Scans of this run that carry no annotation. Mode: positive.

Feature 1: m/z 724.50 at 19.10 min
Peak,MZ,RA %
1,184.0722,100
2,185.0750,10
3,682.4619,16
4,701.5539,16
5,702.4952,53
6,703.5641,92
7,704.5720,53
8,705.4920,11
9,705.5889,12
10,706.3976,11
11,707.4697,14
12,708.4710,19
13,709.4480,20
14,711.5432,10
15,713.2972,25
16,715.3278,14
17,716.3895,15
18,717.5514,28
19,718.5380,15
20,719.5659,11
21,721.5135,11
22,722.5181,20

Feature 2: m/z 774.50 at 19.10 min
Peak,MZ,RA %
1,184.0743,46
2,185.0744,3
3,737.4611,4
4,752.5047,4
5,756.5458,7
6,757.5528,4
7,758.2211,4
8,758.5737,100
9,759.5765,49
10,760.5798,17
11,761.5898,4
12,767.4659,5

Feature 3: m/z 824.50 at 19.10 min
Peak,MZ,RA %
1,184.0730,31
2,562.3262,11
3,761.4598,16
4,802.5347,10
5,804.5505,20
6,805.5404,10
7,806.5676,100
8,807.4621,11
9,807.5692,52
10,808.5852,44
11,809.5971,25
12,810.5562,14
13,811.4846,14
14,812.5209,12
15,815.5451,13
16,818.5027,18
17,819.4598,9
18,819.5320,13
19,820.5203,84
20,821.5212,46
21,822.5378,26
22,824.5007,14

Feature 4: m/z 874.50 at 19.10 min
Peak,MZ,RA %
1,546.3530,83
2,562.3177,100
3,563.3312,51
4,597.5040,36
5,600.5052,45
6,796.4891,38
7,851.5049,66
8,852.5713,57
9,853.8356,65
10,854.5246,52
11,855.4957,38
12,856.5768,75
13,858.5420,42
14,861.5771,42
15,862.5576,36
16,863.6376,36
17,864.5151,56
18,864.8250,40
19,868.5272,48
20,869.5553,94
21,870.5832,54
22,871.5096,72

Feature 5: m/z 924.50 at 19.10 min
Peak,MZ,RA %
1,503.2427,30
2,546.3517,62
3,547.3533,35
4,562.3244,100
5,563.3356,43
6,627.5483,29
7,678.4015,42
8,696.3724,39
9,796.2779,36
10,901.5288,32
11,901.6036,40
12,903.5992,32
13,905.5266,64
14,905.9951,38
15,906.2586,32
16,907.5730,32
17,909.5527,38
18,912.5773,34
19,913.8760,29
20,916.5185,34
21,918.4870,35
22,919.5666,39

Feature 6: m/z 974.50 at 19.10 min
Peak,MZ,RA %
1,524.3492,21
2,546.3553,52
3,547.3484,28
4,562.3217,100
5,563.3316,45
6,806.3171,29
7,900.1976,34
8,951.5085,26
9,954.4689,31
10,955.1887,24
11,956.1677,21
12,956.7344,24
13,957.3411,29
14,958.1459,34
15,959.1165,21
16,959.3658,24
17,961.4753,26
18,962.1619,37
19,965.5266,40
20,967.4454,24
21,968.4857,33
22,972.5748,34

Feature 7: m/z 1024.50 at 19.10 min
Peak,MZ,RA %
1,534.3058,16
2,546.3582,33
3,547.3558,16
4,562.3351,100
5,563.3343,27
6,564.3265,15
7,1000.7045,32
8,1001.6306,21
9,1004.4867,13
10,1004.6106,38
11,1005.6579,19
12,1007.6321,24
13,1008.6787,27
14,1010.7186,22
15,1011.6531,24
16,1012.5580,19
17,1013.4860,22
18,1016.4384,23
19,1016.6941,13
20,1017.5724,24
21,1018.4214,20
22,1018.6693,20

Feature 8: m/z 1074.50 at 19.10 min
Peak,MZ,RA %
1,546.3576,28
2,562.3304,100
3,563.3369,20
4,1050.5864,23
5,1051.4014,14
6,1051.6217,68
7,1052.6621,26
8,1053.6448,19
9,1055.5264,23
10,1055.7240,12
11,1058.5662,14
12,1061.4556,33
13,1061.6592,14
14,1064.7153,41
15,1065.7507,21
16,1066.7279,26
17,1067.5919,25
18,1067.6879,12
19,1070.7819,12
20,1071.5294,35
21,1072.5155,14
22,1072.7421,23

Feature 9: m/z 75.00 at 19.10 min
Peak,MZ,RA %
1,53.0012,14
2,53.0391,7
3,56.0480,4
4,58.0669,4
5,58.8669,5
6,59.0489,100
7,60.0524,6
8,60.0801,5
9,61.0368,20
10,69.0441,19
11,70.0633,4

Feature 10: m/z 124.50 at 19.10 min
Peak,MZ,RA %
1,55.0542,7
2,58.0659,46
3,59.0497,35
4,59.0725,20
5,65.0395,18
6,72.0818,19
7,73.0650,17
8,77.0406,10
9,79.0548,10
10,91.0549,18
11,93.0365,8
12,108.0792,10
13,109.0797,8
14,114.0901,9
15,115.0553,8
16,117.0718,8
17,118.0866,100
18,119.0864,12
19,120.0841,8
20,121.0280,19
21,122.0247,9
22,122.0981,12

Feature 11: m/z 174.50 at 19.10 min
Peak,MZ,RA %
1,77.0379,11
2,91.0525,11
3,93.0676,10
4,102.0889,17
5,105.0661,11
6,107.0460,10
7,107.0821,17
8,115.0547,11
9,121.0956,10
10,130.0631,15
11,133.0667,15
12,135.0433,28
13,135.1000,14
14,143.0799,11
15,149.0204,47
16,151.1132,11
17,157.0935,12
18,158.0979,25
19,158.1518,100
20,162.1086,22
21,163.0361,11
22,170.0942,10

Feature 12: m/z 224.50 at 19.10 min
Peak,MZ,RA %
1,57.0677,14
2,77.0358,14
3,81.0689,13
4,93.0680,15
5,95.0856,16
6,147.1183,13
7,149.0224,82
8,159.0649,27
9,161.0934,13
10,165.0562,14
11,173.0786,14
12,175.1458,17
13,177.0524,19
14,177.1254,17
15,205.1587,100
16,207.1622,17
17,215.1281,19
18,217.1088,13
19,217.1597,15
20,219.1709,14
21,220.1839,21
22,222.1236,14

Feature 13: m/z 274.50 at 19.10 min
Peak,MZ,RA %
1,121.0298,3
2,149.0237,100
3,150.0266,12
4,205.0867,7
5,256.3024,10

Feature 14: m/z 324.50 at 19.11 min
Peak,MZ,RA %
1,58.0652,32
2,91.0542,92
3,95.0840,25
4,112.8949,48
5,119.0836,27
6,147.0801,99
7,163.0760,33
8,197.9277,26
9,240.2684,95
10,247.2232,27
11,275.1996,32
12,279.2292,100
13,293.2174,29
14,295.2262,29
15,297.2410,42
16,304.2997,86
17,305.2474,31
18,307.2244,26
19,313.2397,41
20,315.1779,30
21,317.1181,30
22,319.2240,46

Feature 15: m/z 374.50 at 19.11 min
Peak,MZ,RA %
1,129.0552,30
2,149.0234,100
3,161.1324,45
4,163.0761,60
5,199.0728,27
6,221.1509,86
7,279.2299,39
8,299.1641,30
9,313.2392,24
10,317.2462,33
11,319.2614,24
12,329.2474,36
13,331.2654,50
14,335.2532,25
15,343.2665,24
16,347.2703,49
17,349.2839,24
18,353.2743,23
19,355.2840,83
20,359.2588,52
21,365.3024,75
22,366.3050,32

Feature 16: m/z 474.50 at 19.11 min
Peak,MZ,RA %
1,227.1996,41
2,341.0175,61
3,341.3035,36
4,401.3144,48
5,405.3252,48
6,419.3152,35
7,427.3198,50
8,429.0886,43
9,429.3296,36
10,437.3241,36
11,445.1208,65
12,445.3369,58
13,447.3460,45
14,453.2772,43
15,457.2906,48
16,459.3036,57
17,461.3168,81
18,463.3346,100
19,464.3217,42
20,465.2828,68
21,465.3498,40
22,471.2877,48

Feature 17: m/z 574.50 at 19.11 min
Peak,MZ,RA %
1,162.9547,6
2,341.3048,7
3,365.3417,4
4,503.2522,23
5,504.2535,5
6,535.4012,5
7,550.3966,4
8,551.3719,7
9,553.3577,6
10,555.3453,5
11,559.4050,7
12,559.4728,7
13,560.3084,5
14,561.3182,9
15,562.3273,100
16,563.3303,45
17,564.3269,25
18,565.3380,18
19,566.3300,5
20,569.3160,7
21,571.3328,12
22,572.3394,6

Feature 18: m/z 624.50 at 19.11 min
Peak,MZ,RA %
1,184.0728,52
2,341.3018,47
3,355.0686,61
4,562.3280,34
5,583.3159,22
6,603.4003,42
7,605.4203,32
8,607.3463,25
9,608.3702,36
10,609.3475,58
11,610.1824,100
12,611.1808,59
13,611.2808,36
14,612.1833,31
15,613.1725,29
16,613.4250,26
17,615.4453,23
18,617.3588,22
19,619.3889,43
20,620.4142,26
21,621.3960,27
22,622.4350,26

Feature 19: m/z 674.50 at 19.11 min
Peak,MZ,RA %
1,165.0899,64
2,184.0729,39
3,425.3405,15
4,443.3524,71
5,444.3511,35
6,461.3616,95
7,462.3647,40
8,483.3388,15
9,562.3275,12
10,637.3881,16
11,653.4327,15
12,654.4224,100
13,655.3083,16
14,655.4185,42
15,656.4238,16
16,657.3646,15
17,658.4580,24
18,659.3768,44
19,660.3887,26
20,661.3821,13
21,663.4115,19
22,667.3842,12

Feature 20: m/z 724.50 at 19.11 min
Peak,MZ,RA %
1,184.0743,89
2,227.2011,13
3,562.3379,14
4,701.4014,12
5,701.5618,12
6,702.5011,34
7,703.5753,100
8,704.4252,14
9,704.5853,32
10,705.4294,12
11,705.5805,17
12,706.3732,11
13,708.4721,17
14,709.4509,20
15,710.4604,21
16,713.3052,41
17,713.5075,15
18,716.3149,12
19,716.5139,16
20,717.5547,20
21,718.5522,17
22,722.5391,11

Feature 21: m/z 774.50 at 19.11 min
Peak,MZ,RA %
1,184.0741,51
2,737.4578,4
3,756.5504,8
4,757.5651,4
5,758.5744,100
6,759.2218,3
7,759.5753,47
8,760.5773,22
9,761.5838,5
10,767.4659,7
11,770.4995,5

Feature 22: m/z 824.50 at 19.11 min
Peak,MZ,RA %
1,184.0735,41
2,562.3276,18
3,761.4473,19
4,802.5444,8
5,802.6019,8
6,803.5036,10
7,804.5410,36
8,805.5406,11
9,806.5714,100
10,807.5711,71
11,808.4297,10
12,808.5760,50
13,809.5909,27
14,810.5612,13
15,811.4702,17
16,811.5745,10
17,812.5441,15
18,816.5687,15
19,818.5238,23
20,820.5302,91
21,821.5274,50
22,822.5422,27

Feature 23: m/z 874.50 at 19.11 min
Peak,MZ,RA %
1,546.3469,58
2,562.3248,100
3,577.5065,34
4,579.5340,44
5,840.5256,34
6,852.8054,40
7,854.5683,46
8,855.3969,47
9,855.5652,34
10,856.4807,37
11,857.5551,39
12,861.5004,44
13,862.4692,36
14,865.4979,63
15,866.5618,34
16,868.5969,36
17,869.1015,36
18,869.5362,49
19,869.5942,33
20,870.5422,43
21,871.4872,56
22,872.4828,55

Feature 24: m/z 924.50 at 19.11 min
Peak,MZ,RA %
1,546.3549,51
2,562.3289,100
3,563.3304,31
4,628.5320,19
5,708.3923,28
6,887.5413,21
7,903.4238,27
8,904.6227,25
9,905.4610,23
10,906.2774,18
11,906.5581,19
12,907.2600,24
13,907.4919,31
14,908.2786,23
15,908.6567,23
16,911.6120,19
17,912.2374,29
18,913.5123,18
19,913.6227,23
20,921.5494,24
21,921.9784,23
22,922.5622,30

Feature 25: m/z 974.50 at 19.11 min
Peak,MZ,RA %
1,532.3062,18
2,546.3503,36
3,562.3197,100
4,563.3324,14
5,616.4420,13
6,900.2014,17
7,920.2205,14
8,956.0095,17
9,956.5586,17
10,957.3969,21
11,957.7044,19
12,958.1399,20
13,959.5015,20
14,962.5547,20
15,962.6204,19
16,963.5477,22
17,964.9291,14
18,965.5195,23
19,967.5981,14
20,970.6216,34
21,971.5117,16
22,972.4354,13

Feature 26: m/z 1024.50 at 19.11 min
Peak,MZ,RA %
1,546.3538,49
2,547.3647,30
3,562.3289,100
4,563.3309,29
5,938.1777,16
6,946.1580,15
7,1001.5565,39
8,1001.6728,15
9,1006.6794,14
10,1007.5952,26
11,1008.5983,17
12,1009.4573,13
13,1011.6410,23
14,1012.6448,22
15,1014.7355,23
16,1015.0242,23
17,1016.6723,22
18,1017.0466,13
19,1017.5858,24
20,1018.5322,14
21,1019.6119,12
22,1020.5551,53

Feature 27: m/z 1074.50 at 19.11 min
Peak,MZ,RA %
1,546.3468,19
2,562.3272,100
3,563.3378,42
4,564.3244,41
5,974.1149,18
6,1051.6534,48
7,1052.3556,22
8,1052.6322,30
9,1054.5856,21
10,1056.6008,33
11,1057.6232,32
12,1060.6853,32
13,1062.2854,31
14,1063.6166,26
15,1064.5062,21
16,1064.6042,20
17,1065.6683,31
18,1066.5963,23
19,1066.6814,20
20,1067.6812,18
21,1068.6078,21
22,1069.5900,21

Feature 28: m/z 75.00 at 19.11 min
Peak,MZ,RA %
1,53.0021,8
2,56.0494,4
3,58.0308,7
4,58.0669,7
5,59.0490,100
6,60.0474,7
7,61.0284,4
8,61.0361,8
9,65.0393,5
10,67.0554,4
11,69.0442,16
12,70.0640,6
13,72.0482,4
14,72.0789,5
15,73.0618,7

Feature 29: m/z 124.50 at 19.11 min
Peak,MZ,RA %
1,58.0641,67
2,59.0491,34
3,59.0706,19
4,65.0381,24
5,70.0649,8
6,72.0790,20
7,73.0625,16
8,77.0366,15
9,81.0685,8
10,91.0524,14
11,93.0547,11
12,107.0720,9
13,108.0797,7
14,109.0822,7
15,114.0905,7
16,116.0686,8
17,118.0845,100
18,119.0565,9
19,119.0891,12
20,121.0255,18
21,121.0662,6
22,122.0933,11

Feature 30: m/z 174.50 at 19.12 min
Peak,MZ,RA %
1,57.0690,13
2,73.0626,13
3,77.0388,9
4,81.0692,9
5,102.0895,16
6,134.0897,10
7,135.0426,21
8,135.1004,19
9,136.0468,11
10,149.0233,57
11,157.0860,11
12,158.0999,12
13,158.1522,100
14,159.1553,10
15,161.1027,16
16,162.1110,19
17,163.0362,15
18,163.1167,14
19,164.1399,13
20,170.0918,13
21,171.1044,10
22,172.0931,10

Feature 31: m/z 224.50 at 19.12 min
Peak,MZ,RA %
1,91.0563,19
2,93.0698,16
3,117.0681,16
4,119.0861,16
5,141.0030,15
6,145.1017,27
7,149.0229,79
8,155.0736,16
9,158.0274,16
10,159.0647,37
11,161.0912,18
12,165.0591,16
13,177.0553,17
14,177.1272,19
15,195.1367,16
16,205.1575,100
17,206.1603,28
18,207.1644,22
19,214.0888,20
20,217.1056,23
21,220.1799,35
22,222.1136,25

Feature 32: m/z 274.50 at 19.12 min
Peak,MZ,RA %
1,57.0700,5
2,121.0289,5
3,133.0998,3
4,149.0242,100
5,150.0273,12
6,201.0478,4
7,205.0874,7
8,243.2073,3
9,251.1950,3
10,256.2992,9
11,257.3076,3
12,270.2844,7

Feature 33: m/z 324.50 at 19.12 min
Peak,MZ,RA %
1,91.0548,66
2,107.0860,29
3,112.8974,30
4,133.1023,28
5,147.0814,100
6,163.0762,22
7,199.1684,23
8,212.2394,25
9,240.2708,57
10,261.2241,22
11,279.2340,74
12,289.2090,23
13,297.2439,26
14,302.1788,24
15,304.3015,73
16,307.2269,40
17,308.2330,30
18,309.2185,30
19,313.2304,29
20,317.1176,31
21,319.2260,70
22,321.2375,23

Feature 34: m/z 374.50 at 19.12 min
Peak,MZ,RA %
1,149.0242,88
2,161.1330,46
3,163.0764,64
4,221.1533,74
5,279.2334,27
6,305.2481,28
7,317.2505,31
8,329.2500,27
9,331.2626,36
10,335.2598,31
11,341.0930,27
12,341.2554,29
13,343.2689,26
14,345.2587,26
15,349.2754,26
16,355.2849,88
17,356.3912,34
18,359.2660,31
19,365.1509,28
20,365.3031,100
21,366.3040,34
22,369.2375,24

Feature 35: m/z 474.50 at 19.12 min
Peak,MZ,RA %
1,341.0208,49
2,341.3051,27
3,387.3250,30
4,399.3242,25
5,417.3211,34
6,419.3177,31
7,425.3165,26
8,427.3208,34
9,429.0939,31
10,433.3291,26
11,443.3193,41
12,445.1168,39
13,445.3299,62
14,447.3470,44
15,452.3243,27
16,459.3090,36
17,461.3316,32
18,463.3373,100
19,464.3268,32
20,465.3072,28
21,466.3200,26
22,471.2892,35

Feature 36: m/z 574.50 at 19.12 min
Peak,MZ,RA %
1,162.9558,7
2,341.3030,6
3,503.2579,21
4,504.2553,7
5,535.3977,5
6,553.3391,5
7,553.4121,5
8,555.3563,5
9,556.3479,4
10,557.3651,6
11,557.4448,6
12,559.4636,9
13,560.4774,4
14,561.3237,6
15,562.3258,100
16,563.3302,40
17,564.3298,19
18,565.3298,17
19,566.3303,4
20,567.3572,5
21,571.3188,13
22,572.3348,6

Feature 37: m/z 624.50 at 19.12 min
Peak,MZ,RA %
1,184.0713,64
2,341.3058,30
3,355.0676,74
4,356.0695,24
5,562.3163,36
6,603.3959,47
7,605.3496,45
8,607.3649,48
9,609.3453,23
10,610.1808,100
11,611.1816,81
12,611.3035,24
13,611.3632,23
14,612.1791,43
15,613.1910,27
16,613.3390,23
17,615.3340,22
18,615.4421,43
19,617.3898,27
20,619.3677,51
21,620.4206,25
22,621.3970,31

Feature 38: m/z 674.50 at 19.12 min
Peak,MZ,RA %
1,165.0924,81
2,166.0952,11
3,184.0753,36
4,425.3431,19
5,429.0927,13
6,443.3534,86
7,444.3561,34
8,461.3646,100
9,462.3672,43
10,652.4286,11
11,653.4448,22
12,654.4251,96
13,655.3311,16
14,655.4241,44
15,656.4346,14
16,658.4747,16
17,659.3841,35
18,660.3973,19
19,661.4058,20
20,664.4413,17
21,665.4005,11
22,666.4180,11

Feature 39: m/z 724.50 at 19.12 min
Peak,MZ,RA %
1,184.0742,100
2,227.2036,14
3,562.3306,10
4,701.4302,13
5,701.5580,20
6,702.5010,27
7,703.5773,77
8,704.5778,44
9,705.3548,10
10,705.5643,10
11,706.5391,9
12,708.5112,11
13,709.4783,13
14,713.3101,31
15,713.4951,19
16,714.3116,11
17,715.3208,14
18,716.4437,11
19,716.5288,12
20,717.4175,17
21,717.5499,15
22,718.5389,14

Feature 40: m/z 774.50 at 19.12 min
Peak,MZ,RA %
1,184.0741,47
2,185.0791,4
3,737.4506,9
4,752.5102,4
5,756.5525,10
6,757.5633,3
7,758.5715,100
8,759.5757,48
9,760.5757,17
10,761.5737,5
11,767.5450,4
12,770.5107,3

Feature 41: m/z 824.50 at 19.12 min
Peak,MZ,RA %
1,184.0721,31
2,562.3246,17
3,761.4512,13
4,785.4660,9
5,803.4703,8
6,803.5836,7
7,804.5483,27
8,805.5516,17
9,806.5663,100
10,807.5714,51
11,808.5749,43
12,809.5706,10
13,810.5616,13
14,812.5151,10
15,816.5710,11
16,817.4283,8
17,818.5116,17
18,819.5129,14
19,820.5205,85
20,821.5233,44
21,822.5146,29
22,824.5052,10

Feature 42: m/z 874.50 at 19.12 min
Peak,MZ,RA %
1,546.3514,48
2,562.3333,100
3,563.3232,42
4,577.5246,34
5,604.4586,33
6,660.4196,34
7,674.4167,44
8,819.4296,33
9,851.5864,34
10,853.5713,54
11,854.5675,60
12,855.5068,63
13,857.5337,55
14,857.6552,34
15,862.4944,41
16,866.4913,53
17,867.4268,75
18,869.5569,55
19,870.5259,35
20,871.5542,53
21,872.4426,52
22,872.5482,48

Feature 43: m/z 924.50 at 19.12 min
Peak,MZ,RA %
1,546.3533,27
2,562.3278,100
3,563.3224,18
4,564.3459,15
5,696.3962,15
6,768.2973,21
7,901.3799,17
8,905.4615,16
9,905.5733,17
10,907.5691,31
11,908.6003,20
12,912.5915,15
13,913.5260,20
14,915.4637,18
15,915.6121,21
16,915.8623,20
17,917.5380,15
18,918.5003,18
19,920.4921,18
20,921.5444,19
21,922.0230,19
22,922.6917,21

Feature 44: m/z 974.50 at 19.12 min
Peak,MZ,RA %
1,546.3641,71
2,547.3673,19
3,562.3284,100
4,563.3317,34
5,924.2109,22
6,951.5123,23
7,954.5833,21
8,955.1888,29
9,956.9461,18
10,957.5318,18
11,958.5175,23
12,959.1442,28
13,959.6021,23
14,960.1417,43
15,960.6298,21
16,962.5667,17
17,963.5335,30
18,963.5940,29
19,964.5842,30
20,966.5002,21
21,968.6692,18
22,971.6350,17

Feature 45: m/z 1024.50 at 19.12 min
Peak,MZ,RA %
1,546.3600,44
2,547.3474,21
3,562.3232,100
4,563.3372,33
5,564.3278,17
6,984.6555,16
7,1002.6137,16
8,1006.6121,26
9,1007.5744,23
10,1008.6147,25
11,1009.5067,18
12,1009.7152,15
13,1010.6422,14
14,1011.6481,18
15,1012.4448,17
16,1012.6321,14
17,1013.0860,18
18,1020.4943,24
19,1020.6148,28
20,1021.6218,18
21,1022.4229,16
22,1022.5590,16

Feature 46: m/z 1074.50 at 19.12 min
Peak,MZ,RA %
1,546.3544,23
2,562.3211,100
3,563.3219,36
4,960.1403,17
5,1037.4885,19
6,1051.6941,22
7,1056.6656,21
8,1057.2250,17
9,1062.4109,17
10,1063.5945,24
11,1065.5514,17
12,1065.9490,28
13,1066.6328,19
14,1066.7957,22
15,1068.0453,20
16,1068.8188,28
17,1068.9296,17
18,1069.5731,40
19,1070.2875,17
20,1070.5613,16
21,1070.9529,17
22,1071.9005,31

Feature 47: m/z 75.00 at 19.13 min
Peak,MZ,RA %
1,53.0016,14
2,53.0377,3
3,59.0504,100
4,60.0522,12
5,61.0355,9
6,69.0438,18
7,70.0660,4
8,72.0799,5

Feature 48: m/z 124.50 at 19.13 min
Peak,MZ,RA %
1,51.0232,8
2,58.0654,63
3,59.0488,40
4,59.0735,18
5,65.0383,23
6,72.0773,17
7,73.0642,22
8,77.0387,7
9,79.0536,8
10,91.0520,7
11,93.0561,10
12,100.0754,8
13,108.0755,12
14,115.0551,13
15,117.0857,7
16,118.0575,9
17,118.0868,100
18,119.0880,8
19,120.0825,12
20,121.0281,17
21,121.0773,11
22,122.0979,12

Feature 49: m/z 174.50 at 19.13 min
Peak,MZ,RA %
1,91.0539,15
2,93.0592,13
3,102.0881,11
4,105.0321,15
5,105.0707,13
6,107.0469,10
7,107.0790,10
8,131.0668,17
9,133.0659,14
10,135.0453,29
11,135.1128,12
12,149.0239,47
13,152.0628,18
14,156.0856,13
15,157.0915,13
16,158.1545,100
17,162.1162,14
18,163.0397,14
19,163.1261,17
20,169.0804,13
21,170.0975,12
22,171.1493,18

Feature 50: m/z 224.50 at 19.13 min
Peak,MZ,RA %
1,55.0562,21
2,57.0699,22
3,69.0708,17
4,77.0392,32
5,81.0706,17
6,91.0547,30
7,93.0686,16
8,95.0841,22
9,105.0698,18
10,109.1004,16
11,119.0846,15
12,121.0278,17
13,133.1016,15
14,145.1015,19
15,149.0240,100
16,159.0670,29
17,177.0611,15
18,179.0950,16
19,185.1222,16
20,193.0833,18
21,203.1429,16
22,205.1586,54

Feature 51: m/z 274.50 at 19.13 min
Peak,MZ,RA %
1,121.0271,3
2,149.0235,100
3,150.0264,11
4,201.0468,4
5,205.0848,5
6,256.3001,9
7,269.2416,3
8,270.2835,5

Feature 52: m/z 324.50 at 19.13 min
Peak,MZ,RA %
1,91.0544,45
2,112.8951,25
3,119.0862,30
4,131.0860,28
5,147.0816,70
6,163.0753,31
7,240.2694,79
8,275.2027,34
9,279.2309,78
10,283.2299,28
11,297.2415,33
12,301.1464,47
13,304.3011,100
14,305.3009,26
15,307.2243,46
16,312.3315,27
17,313.2579,43
18,314.3467,28
19,317.1172,41
20,319.2271,47
21,320.2329,30
22,321.2348,31

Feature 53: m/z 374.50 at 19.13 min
Peak,MZ,RA %
1,149.0237,96
2,161.1324,38
3,163.0755,66
4,199.0764,24
5,221.1544,68
6,259.1595,31
7,317.2454,39
8,329.2520,36
9,331.2641,67
10,332.2726,33
11,333.2779,23
12,335.2649,35
13,341.2635,28
14,349.2771,43
15,355.0790,29
16,355.2789,48
17,356.3910,32
18,359.2578,28
19,360.2792,29
20,361.2860,28
21,365.1374,23
22,365.3033,100

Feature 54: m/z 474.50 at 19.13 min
Peak,MZ,RA %
1,341.0164,68
2,341.2994,26
3,401.3167,28
4,405.3280,28
5,409.3146,28
6,419.3185,26
7,427.3250,27
8,429.0880,31
9,433.3289,42
10,435.3144,27
11,437.3294,32
12,445.1195,83
13,445.3271,40
14,447.3481,31
15,451.3431,32
16,453.2912,35
17,455.3200,37
18,459.3113,52
19,461.3243,50
20,462.3393,26
21,463.3343,100
22,465.3456,33

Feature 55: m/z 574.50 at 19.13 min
Peak,MZ,RA %
1,162.9560,7
2,279.2262,5
3,341.3080,5
4,503.2525,26
5,504.2533,7
6,505.2586,4
7,517.3907,4
8,551.3622,5
9,553.3428,6
10,554.4196,4
11,559.4715,9
12,561.3130,10
13,562.3268,100
14,563.2158,5
15,563.3319,40
16,564.3316,21
17,565.3423,17
18,566.3779,4
19,567.3481,6
20,569.3142,6
21,571.3214,14
22,572.3248,7

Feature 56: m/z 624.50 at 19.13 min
Peak,MZ,RA %
1,184.0735,64
2,341.3060,25
3,355.0711,55
4,356.0763,24
5,562.3226,25
6,601.3747,20
7,605.3647,33
8,607.3544,54
9,609.3443,23
10,610.1870,100
11,611.1843,67
12,611.3026,55
13,612.1843,38
14,613.1854,40
15,613.4207,22
16,615.4476,37
17,616.1885,24
18,616.4224,21
19,617.4108,40
20,619.3808,57
21,620.4105,42
22,621.4050,40

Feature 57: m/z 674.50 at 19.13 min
Peak,MZ,RA %
1,165.0923,78
2,184.0744,36
3,291.2713,10
4,425.3426,21
5,443.3554,79
6,444.3575,30
7,461.3646,100
8,462.3650,35
9,483.3464,10
10,652.4357,10
11,653.4457,18
12,654.4241,94
13,655.3312,12
14,655.4244,41
15,657.3804,13
16,658.4683,14
17,659.3737,43
18,660.3893,16
19,661.3979,16
20,662.4378,12
21,663.4191,15
22,665.4280,12

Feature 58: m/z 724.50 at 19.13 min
Peak,MZ,RA %
1,184.0729,100
2,227.2016,13
3,682.4843,11
4,701.3920,24
5,701.5569,12
6,702.5110,28
7,703.5770,73
8,704.5805,31
9,705.5881,13
10,708.4597,15
11,709.4526,16
12,713.3091,26
13,713.4980,21
14,714.3155,25
15,715.3055,11
16,716.3432,11
17,717.3911,16
18,717.5424,20
19,718.4120,14
20,718.5591,20
21,719.3317,11
22,720.5286,17

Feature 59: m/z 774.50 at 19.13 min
Peak,MZ,RA %
1,184.0724,49
2,185.0739,4
3,737.4472,5
4,756.5528,5
5,757.5482,3
6,758.5632,100
7,759.5651,46
8,760.5634,17
9,761.5615,3
10,767.4529,5
11,768.5165,3
12,770.5166,5

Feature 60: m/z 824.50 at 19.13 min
Peak,MZ,RA %
1,184.0713,47
2,562.3249,9
3,563.3320,9
4,761.4447,15
5,762.4456,9
6,800.5624,10
7,801.5582,12
8,804.5427,43
9,805.5456,21
10,806.5637,100
11,807.4434,13
12,807.5634,57
13,808.5766,53
14,809.5806,28
15,811.5071,16
16,812.5088,13
17,817.4653,10
18,818.5011,25
19,819.5094,10
20,820.5266,91
21,821.5285,47
22,822.5237,32

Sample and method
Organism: Homo sapiens
Acquired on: TripleTOF 5600+
Material: serum
Method: SWATH positive mode
Clinical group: NASH with hepatocellular carcinoma
Study: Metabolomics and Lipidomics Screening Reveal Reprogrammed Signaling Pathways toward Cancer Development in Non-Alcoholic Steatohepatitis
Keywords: NASH, HCC, Cancer, Metabolomics
MassIVE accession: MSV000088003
